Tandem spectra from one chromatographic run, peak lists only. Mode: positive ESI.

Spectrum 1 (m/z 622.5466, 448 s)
'323.2543','3'
'325.2732','39'
'327.2962','5'
'337.2743','34'
'587.5016','100'
'604.5763','4'
'604.6087','7'
'605.5087','25'
'622.5380','26'

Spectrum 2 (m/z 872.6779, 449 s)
'184.0729','31'
'723.5145','3'
'753.5297','3'
'813.5684','14'
'814.6307','100'

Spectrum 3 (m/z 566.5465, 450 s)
'195.0338','17'
'236.2390','51'
'264.2651','20'
'312.3177','10'
'518.5232','9'
'548.5385','100'
'548.5686','6'
'566.5531','25'

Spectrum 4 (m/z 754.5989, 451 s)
'294.3134','4'
'307.2985','5'
'337.2796','5'
'363.2877','100'
'392.2924','49'
'466.3231','3'
'613.5463','30'
'736.5591','5'
'752.1849','3'

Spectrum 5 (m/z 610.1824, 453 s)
'221.0841','10'
'266.9994','11'
'281.0509','14'
'326.9660','4'
'339.2881','9'
'355.0695','54'
'400.9849','8'
'415.0398','6'
'575.5013','9'
'610.1819','100'

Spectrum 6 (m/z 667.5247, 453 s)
'83.0842','1'
'161.1493','2'
'281.0512','4'
'339.2899','14'
'554.3191','9'
'667.5246','100'

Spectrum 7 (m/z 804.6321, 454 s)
'184.0737','11'
'185.0760','2'
'387.2848','1'
'621.4764','2'
'621.5083','1'
'621.6020','1'
'745.4669','2'
'745.6115','1'
'802.0858','1'
'804.6420','100'

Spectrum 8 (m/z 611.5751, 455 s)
'311.2585','7'
'312.2631','7'
'313.2738','28'
'314.2776','28'
'337.2730','22'
'338.2769','28'
'339.2896','6'
'340.2938','10'
'576.5057','100'
'594.5163','7'

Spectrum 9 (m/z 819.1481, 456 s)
'184.0769','1'
'598.5880','5'
'607.0115','3'
'616.6126','5'
'617.6050','5'
'760.6019','3'
'789.6122','12'
'819.1397','100'

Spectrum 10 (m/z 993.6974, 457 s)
'184.0726','14'
'799.6688','100'
'911.6449','3'
'933.6302','16'
'933.6788','5'
'993.7023','13'

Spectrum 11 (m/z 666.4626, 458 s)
'441.2174','11'
'496.2677','8'
'497.2681','25'
'498.2713','15'
'553.3402','14'
'554.3345','39'
'609.3977','23'
'610.3975','35'
'610.4329','10'
'666.4600','100'

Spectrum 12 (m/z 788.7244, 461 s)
'125.0004','4'
'184.0738','100'
'185.0765','23'
'770.6576','7'
'786.1688','6'

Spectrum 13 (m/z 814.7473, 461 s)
'125.0003','5'
'184.0737','100'
'185.0762','30'
'796.6735','12'
'812.1013','10'

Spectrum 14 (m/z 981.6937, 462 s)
'184.0732','17'
'787.6648','100'
'981.6968','14'

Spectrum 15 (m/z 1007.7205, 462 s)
'184.0732','13'
'813.6820','100'
'1007.7113','22'

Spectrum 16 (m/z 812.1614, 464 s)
'184.0741','21'
'612.6103','7'
'628.5969','7'
'751.5705','7'
'782.6227','6'
'787.6683','14'
'788.6725','10'
'809.6392','9'
'810.6476','9'
'812.1624','100'

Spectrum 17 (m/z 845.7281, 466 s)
'184.0733','28'
'787.6064','12'
'787.6665','100'

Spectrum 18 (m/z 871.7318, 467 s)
'184.0733','22'
'813.6158','5'
'813.6819','100'
'871.7286','12'

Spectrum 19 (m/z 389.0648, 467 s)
'116.9687','44'
'134.9791','4'
'195.0360','100'
'329.0124','3'
'371.0524','18'
'389.0626','5'

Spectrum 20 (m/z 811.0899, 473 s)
'184.0736','32'
'264.2684','34'
'282.2794','8'
'612.6151','20'
'630.6158','60'
'648.6186','5'
'751.5652','11'
'752.5984','3'
'792.6681','100'

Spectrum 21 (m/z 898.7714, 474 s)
'86.0998','3'
'184.0726','5'
'693.6097','7'
'715.5994','17'
'839.5901','100'
'895.8045','5'
'898.7689','59'

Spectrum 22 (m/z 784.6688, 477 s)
'184.0730','64'
'236.2350','6'
'264.2693','19'
'586.5930','11'
'604.5995','49'
'622.6179','6'
'643.5993','8'
'766.6548','100'
'784.6678','55'

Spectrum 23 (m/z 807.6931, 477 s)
'184.0734','3'
'361.2782','1'
'447.3409','1'
'594.6068','1'
'600.6150','1'
'624.6276','9'
'748.6178','21'
'805.0170','1'
'807.6909','100'

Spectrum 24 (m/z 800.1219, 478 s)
'121.1032','7'
'123.1200','6'
'184.0756','11'
'239.2379','7'
'247.2400','7'
'257.2477','11'
'313.2729','100'
'339.2905','83'
'577.5193','47'
'619.6139','6'

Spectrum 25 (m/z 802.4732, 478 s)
'125.0000','4'
'184.0733','100'
'185.0762','13'
'784.6725','5'

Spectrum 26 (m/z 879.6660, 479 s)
'184.0725','100'
'185.0757','20'
'186.0791','7'
'262.0514','38'
'685.4539','6'
'733.4542','6'
'819.5256','5'
'839.6467','12'
'849.6309','13'

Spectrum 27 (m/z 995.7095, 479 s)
'184.0728','17'
'801.6834','100'
'995.7141','26'

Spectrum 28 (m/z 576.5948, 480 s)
'224.2384','9'
'236.2376','100'
'250.2499','3'
'252.2690','3'
'254.2480','15'
'264.2684','36'
'282.2836','6'
'558.5620','23'
'574.7576','3'

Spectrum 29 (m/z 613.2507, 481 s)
'313.2745','36'
'314.2803','6'
'339.2879','33'
'340.2975','7'
'577.5188','100'
'578.5218','50'
'595.5331','7'

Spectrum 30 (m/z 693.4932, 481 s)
'265.2594','12'
'295.1950','17'
'321.2096','22'
'321.2221','16'
'339.2874','47'
'573.4681','7'
'603.5369','20'
'603.5624','3'
'633.4832','61'
'693.4980','100'

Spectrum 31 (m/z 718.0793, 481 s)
'420.3210','9'
'718.0822','100'

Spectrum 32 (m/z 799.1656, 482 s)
'217.0175','59'
'393.0402','4'
'411.0456','100'
'587.0648','12'
'605.0804','34'
'781.0688','3'

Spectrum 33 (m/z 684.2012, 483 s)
'207.0313','4'
'221.0849','5'
'267.0014','3'
'281.0504','5'
'324.9886','2'
'341.0178','20'
'355.0695','14'
'400.9837','3'
'429.0880','34'
'684.2012','100'

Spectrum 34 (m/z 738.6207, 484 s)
'339.2892','41'
'369.3569','24'
'439.3030','28'
'439.3338','40'
'465.3177','25'
'465.3576','70'
'467.3657','31'
'549.4884','100'
'577.5167','53'
'617.3786','22'

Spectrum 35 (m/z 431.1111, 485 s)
'116.9700','19'
'134.9786','4'
'152.9863','7'
'195.0364','64'
'237.0838','100'
'431.1169','9'

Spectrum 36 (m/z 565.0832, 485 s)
'116.9699','4'
'195.0367','29'
'268.9488','5'
'310.9956','6'
'329.0090','15'
'371.0537','100'
'565.0840','7'

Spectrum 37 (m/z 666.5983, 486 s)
'184.0735','3'
'631.5409','11'
'648.6200','18'
'666.5981','100'

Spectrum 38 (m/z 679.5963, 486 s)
'59.0649','48'
'60.0716','7'
'219.2325','2'
'379.3058','22'
'679.5940','100'

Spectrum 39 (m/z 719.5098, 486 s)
'319.1920','2'
'321.2116','36'
'369.3446','3'
'377.2564','3'
'405.3253','6'
'659.4882','36'
'659.5148','20'
'719.5159','100'

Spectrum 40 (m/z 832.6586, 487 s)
'184.0741','90'
'185.0764','15'
'385.2645','8'
'446.3466','18'
'649.5143','100'
'669.6623','11'
'670.6574','22'
'691.5950','11'
'773.5042','92'
'808.5699','8'

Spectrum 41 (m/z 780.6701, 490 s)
'184.0715','1'
'250.2538','2'
'264.2689','14'
'597.4893','2'
'600.6118','7'
'602.6226','2'
'618.6201','2'
'721.4730','3'
'745.6265','2'
'780.6683','100'

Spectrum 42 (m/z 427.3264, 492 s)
'86.1013','4'
'136.9327','8'
'162.9491','7'
'217.0164','13'
'232.9891','7'
'264.2719','4'
'418.3175','79'
'427.3259','100'

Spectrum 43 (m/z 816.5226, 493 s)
'124.9999','4'
'184.0732','100'
'185.0761','12'
'798.6872','4'

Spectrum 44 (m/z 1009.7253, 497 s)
'184.0733','14'
'815.6994','100'
'1009.7292','40'

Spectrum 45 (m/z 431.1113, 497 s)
'116.9682','27'
'134.9791','4'
'195.0374','79'
'237.0823','100'
'431.1128','9'

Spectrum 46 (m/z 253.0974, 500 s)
'59.0640','38'
'114.9518','3'
'116.9687','79'
'134.9793','6'
'152.9872','3'
'195.0362','100'

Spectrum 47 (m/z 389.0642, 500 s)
'116.9688','37'
'134.9790','5'
'195.0361','100'
'371.0542','15'
'389.0654','5'

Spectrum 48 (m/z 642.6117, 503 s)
'262.2558','10'
'262.2769','2'
'264.2627','2'
'264.2717','14'
'342.3051','5'
'607.5617','9'
'624.6089','14'
'640.5632','4'
'642.6201','100'

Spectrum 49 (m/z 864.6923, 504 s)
'184.0716','1'
'217.0168','2'
'668.6265','3'
'670.6091','30'
'681.6298','2'
'792.6298','4'
'805.6263','3'
'806.5683','1'
'851.6927','1'
'864.6878','100'

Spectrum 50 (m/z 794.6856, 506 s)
'184.0742','4'
'264.2693','11'
'341.3081','4'
'494.3908','2'
'521.4083','2'
'614.6174','9'
'616.6440','2'
'759.6600','3'
'792.1660','3'
'794.6841','100'

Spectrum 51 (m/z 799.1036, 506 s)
'217.0183','61'
'393.0294','7'
'411.0452','100'
'587.0495','21'
'605.0742','38'
'781.0867','6'
'799.1028','18'

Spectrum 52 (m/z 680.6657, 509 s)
'59.0642','13'
'59.0757','3'
'381.3017','5'
'383.3126','13'
'407.3135','15'
'409.3243','6'
'547.4637','5'
'575.5022','20'
'663.4409','3'
'680.6623','100'

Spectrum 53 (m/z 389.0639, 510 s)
'116.9689','36'
'134.9791','5'
'152.9897','3'
'195.0357','100'
'371.0557','18'
'389.0644','6'

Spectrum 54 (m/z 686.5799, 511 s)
'576.5178','23'
'651.5759','19'
'686.5845','100'

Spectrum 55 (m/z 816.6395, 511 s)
'116.9690','8'
'125.0004','5'
'184.0738','98'
'185.0775','11'
'195.0363','100'
'604.6096','3'
'758.5712','10'
'798.6923','3'
'816.6380','79'

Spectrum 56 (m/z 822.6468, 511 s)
'184.0739','7'
'195.0418','2'
'217.0191','3'
'361.2721','6'
'547.4722','2'
'628.5795','2'
'628.6208','44'
'639.5892','4'
'763.6511','4'
'822.6495','100'

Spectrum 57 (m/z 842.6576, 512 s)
'116.9686','11'
'184.0723','13'
'195.0359','76'
'630.6183','12'
'642.5945','4'
'644.5974','5'
'648.6339','4'
'784.5712','6'
'842.6701','100'

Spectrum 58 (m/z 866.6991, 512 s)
'184.0727','17'
'217.0175','8'
'671.6191','10'
'672.6147','31'
'722.4825','4'
'722.4977','5'
'781.5515','5'
'785.3278','6'
'807.6569','6'
'866.6937','100'

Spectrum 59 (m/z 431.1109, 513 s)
'116.9684','20'
'134.9787','4'
'195.0355','65'
'237.0831','100'
'431.1152','8'

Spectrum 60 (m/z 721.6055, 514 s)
'59.0650','18'
'580.5392','100'
'721.6157','38'

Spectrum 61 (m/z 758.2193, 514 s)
'147.0649','2'
'221.0842','3'
'281.0510','16'
'299.0603','2'
'341.0175','10'
'355.0697','6'
'415.0381','5'
'429.0867','10'
'503.1077','15'
'758.2207','100'

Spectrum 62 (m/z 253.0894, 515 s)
'59.0642','36'
'114.9524','3'
'116.9688','73'
'134.9791','5'
'195.0363','100'
'253.0903','8'

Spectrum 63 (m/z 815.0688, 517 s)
'232.9837','4'
'324.9055','7'
'427.0107','60'
'445.0205','6'
'603.0281','100'
'621.0395','94'
'797.0571','63'
'815.0698','40'

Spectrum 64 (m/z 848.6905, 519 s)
'184.0739','11'
'471.0634','4'
'549.4137','3'
'575.4952','3'
'654.6216','21'
'658.6101','3'
'688.4503','4'
'702.4708','2'
'788.6061','6'
'848.6948','100'

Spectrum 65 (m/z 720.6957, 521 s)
'59.0645','5'
'184.0760','3'
'579.5322','61'
'672.5841','4'
'688.6085','7'
'688.6510','4'
'702.5969','6'
'720.6922','100'

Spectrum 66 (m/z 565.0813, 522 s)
'116.9699','4'
'195.0359','25'
'310.9969','6'
'329.0084','15'
'371.0534','100'
'565.0806','6'

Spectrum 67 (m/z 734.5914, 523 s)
'125.0035','1'
'184.0709','4'
'184.0900','1'
'418.3377','15'
'432.3468','6'
'734.5979','100'

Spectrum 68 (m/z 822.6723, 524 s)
'184.0721','13'
'521.3871','10'
'523.3962','23'
'525.4160','10'
'549.4064','8'
'603.5428','14'
'658.6125','19'
'762.6115','9'
'773.6252','11'
'822.6710','100'

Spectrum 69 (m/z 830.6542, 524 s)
'116.9694','7'
'184.0728','31'
'195.0365','100'
'618.6218','3'
'771.5055','4'
'828.0514','5'

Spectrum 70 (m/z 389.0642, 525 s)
'116.9688','37'
'134.9787','4'
'195.0366','100'
'371.0555','15'
'389.0659','5'

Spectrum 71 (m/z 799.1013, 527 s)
'217.0183','46'
'411.0456','100'
'587.0533','19'
'605.0719','27'
'781.0835','9'
'799.0954','10'

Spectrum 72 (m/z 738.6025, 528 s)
'59.0652','32'
'60.0838','6'
'361.2785','4'
'369.3573','16'
'580.5342','25'
'685.5620','11'
'703.5699','17'
'703.5949','17'
'738.5935','100'

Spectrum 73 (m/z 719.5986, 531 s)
'195.0347','9'
'239.1516','31'
'370.3499','52'
'446.3314','100'
'474.3637','29'
'496.4442','60'

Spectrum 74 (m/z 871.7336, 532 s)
'116.9835','2'
'184.0724','2'
'195.0360','14'
'259.2089','2'
'277.2151','2'
'577.5278','7'
'589.4865','5'
'615.4942','12'
'854.7052','6'
'871.7247','100'

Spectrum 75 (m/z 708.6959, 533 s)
'59.0643','15'
'409.3306','9'
'411.3462','13'
'435.3447','18'
'437.3622','4'
'575.5001','23'
'603.5303','2'
'632.6359','4'
'706.4559','2'
'708.6931','100'

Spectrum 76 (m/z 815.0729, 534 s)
'184.0739','5'
'324.9100','6'
'427.0103','58'
'445.0205','5'
'603.0286','100'
'621.0402','80'
'797.0516','65'
'815.0645','36'

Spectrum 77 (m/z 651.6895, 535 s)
'264.2685','33'
'265.2719','25'
'282.2795','5'
'283.2819','3'
'615.6262','11'
'633.6357','100'

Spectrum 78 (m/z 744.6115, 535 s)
'161.1348','9'
'184.0728','19'
'471.3424','13'
'473.3554','9'
'499.3801','11'
'501.3787','17'
'521.4532','80'
'603.5220','21'
'656.6502','34'
'744.6113','100'

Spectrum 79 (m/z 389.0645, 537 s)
'116.9688','38'
'134.9788','5'
'195.0364','100'
'371.0541','18'
'389.0653','5'

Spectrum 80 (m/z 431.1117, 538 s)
'116.9682','18'
'134.9777','4'
'195.0361','58'
'237.0822','100'
'431.1088','6'

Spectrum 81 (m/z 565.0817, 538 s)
'116.9701','4'
'195.0369','24'
'268.9480','4'
'310.9986','6'
'329.0091','14'
'353.0473','3'
'371.0542','100'
'565.0839','8'

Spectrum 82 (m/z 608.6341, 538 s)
'133.0867','1'
'254.2806','1'
'268.2980','28'
'286.3003','1'
'286.3191','3'
'340.3466','4'
'340.3574','3'
'590.6218','22'
'590.6487','2'
'608.6331','100'

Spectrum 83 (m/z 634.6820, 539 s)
'264.2695','8'
'265.2725','10'
'266.2843','56'
'268.2982','15'
'284.2952','8'
'368.3870','19'
'614.6832','4'
'616.6385','100'
'632.6528','4'

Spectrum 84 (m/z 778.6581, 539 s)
'221.0466','16'
'461.2906','10'
'473.3286','34'
'575.5019','59'
'710.3768','17'
'725.6057','12'
'731.5926','7'
'743.6197','78'
'761.6289','11'
'778.6578','100'

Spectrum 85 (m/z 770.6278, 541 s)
'161.1348','3'
'184.0728','6'
'311.2563','5'
'473.3653','7'
'497.3613','5'
'499.3760','13'
'525.3918','10'
'527.4080','4'
'547.4714','43'
'770.6241','100'

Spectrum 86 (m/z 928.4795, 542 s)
'59.0637','2'
'843.3997','3'
'843.4297','1'
'870.4391','8'
'870.4867','1'
'901.4318','1'
'901.4731','12'
'928.4782','100'

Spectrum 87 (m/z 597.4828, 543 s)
'109.1026','5'
'121.1019','4'
'147.1191','3'
'261.2285','2'
'317.2529','17'
'403.1860','4'
'597.4893','100'

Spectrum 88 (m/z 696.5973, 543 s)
'311.2221','17'
'369.3519','43'
'423.3559','31'
'537.4895','22'
'579.5339','17'
'581.5405','100'
'591.5289','18'
'591.5695','18'
'678.6685','24'
'696.6067','53'

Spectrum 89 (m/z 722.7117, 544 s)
'59.0640','12'
'423.3464','3'
'425.3585','6'
'449.3673','3'
'463.3786','3'
'547.4746','3'
'575.4979','3'
'589.5129','4'
'646.6535','4'
'722.7105','100'

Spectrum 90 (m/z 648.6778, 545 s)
'253.2688','12'
'264.2693','57'
'265.2725','93'
'266.2783','29'
'279.2909','21'
'282.3179','37'
'283.2874','13'
'293.3036','20'
'296.2933','19'
'630.6473','100'

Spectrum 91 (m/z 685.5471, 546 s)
'317.2142','6'
'411.3468','10'
'412.3547','7'
'439.3782','7'
'440.3844','19'
'467.4117','8'
'468.3935','3'
'468.4159','6'
'495.4360','3'
'685.5519','100'

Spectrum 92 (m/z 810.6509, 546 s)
'184.0733','39'
'465.3934','6'
'489.3933','4'
'523.4743','15'
'537.4512','26'
'565.4858','18'
'573.4888','4'
'599.5079','6'
'793.6332','6'
'810.6539','100'

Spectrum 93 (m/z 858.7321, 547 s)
'116.9688','8'
'184.0741','31'
'195.0360','100'
'547.4598','6'
'599.5002','4'
'646.6425','7'
'793.5521','9'
'841.6905','4'
'853.7285','11'
'855.9828','4'

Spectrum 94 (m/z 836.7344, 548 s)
'184.0715','2'
'521.4521','4'
'537.4492','30'
'549.4874','28'
'563.4650','30'
'565.4799','24'
'591.4951','22'
'777.6057','2'
'819.6960','7'
'836.7279','100'

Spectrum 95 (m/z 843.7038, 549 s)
'184.0735','1'
'277.2116','6'
'549.4843','11'
'561.4540','7'
'563.4700','1'
'587.4632','15'
'589.4870','7'
'615.4988','5'
'841.0561','2'
'843.7002','100'

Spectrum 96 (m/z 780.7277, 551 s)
'262.2541','9'
'475.3334','13'
'500.4951','8'
'521.4535','23'
'549.4866','100'
'577.5120','54'
'597.4895','21'
'721.4813','18'
'745.6197','25'
'780.7231','43'

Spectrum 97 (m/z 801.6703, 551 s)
'59.0616','1'
'59.0673','1'
'184.0732','19'
'185.0683','1'
'262.2451','2'
'575.4875','1'
'716.6124','1'
'783.5546','6'
'783.5861','1'
'801.6689','100'

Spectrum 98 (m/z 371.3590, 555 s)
'116.9687','52'
'134.9788','6'
'161.1284','5'
'184.8547','7'
'195.0363','100'
'268.9509','9'
'310.9960','22'
'329.0073','27'
'353.0411','5'
'371.3582','46'

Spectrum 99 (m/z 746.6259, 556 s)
'161.1336','2'
'184.0709','4'
'473.3597','10'
'473.3833','3'
'501.3764','4'
'501.3948','9'
'523.4750','49'
'688.5786','19'
'746.6329','100'

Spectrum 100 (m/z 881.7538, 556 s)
'217.0157','2'
'543.4791','2'
'599.5106','6'
'687.5626','52'
'821.5654','3'
'881.7513','100'

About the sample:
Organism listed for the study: Homo sapiens/Rattus norvegicus
Run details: method: QTOF positive mode
Study: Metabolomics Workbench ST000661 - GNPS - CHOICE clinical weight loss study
